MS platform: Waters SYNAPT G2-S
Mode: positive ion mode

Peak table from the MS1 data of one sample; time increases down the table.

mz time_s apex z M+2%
146.066 858 4.4e2 - -
476.180 858 4.1e2 - -
216.835 858 3.0e2 - -
332.335 858 2.8e2 - -
258.902 858 2.7e2 - -
835.606 858 2.1e2 - -
232.810 860 4.0e2 - -
613.080 860 3.5e2 - -
565.539 860 2.6e2 - -
579.348 860 2.2e2 - -
718.538 863 3.8e2 - -
495.257 863 2.8e2 - -
219.157 863 2.2e2 - -
704.527 863 2.1e2 - -
399.257 863 1.8e2 - -
203.126 865 3.8e2 - -
469.338 865 3.7e2 - -
905.764 865 3.5e2 - -
599.466 865 2.9e2 - -
106.944 865 2.9e2 - -
704.575 865 2.8e2 - -
174.934 865 2.7e2 - -
134.996 865 2.5e2 - -
889.789 865 2.2e2 - -
378.906 867 4.2e2 - -
394.881 867 3.4e2 - -
773.550 867 3.1e2 - -
731.558 867 3.0e2 - -
748.583 867 2.9e2 - -
158.091 867 2.7e2 - -
154.129 867 2.4e2 - -
735.547 867 2.1e2 - -
229.118 869 4.0e2 - -
597.106 869 3.7e2 - -
220.116 869 3.2e2 - -
610.203 869 3.0e2 - -
179.089 869 3.0e2 - -
200.860 869 2.6e2 - -
176.101 869 2.5e2 - -
411.151 869 2.5e2 - -
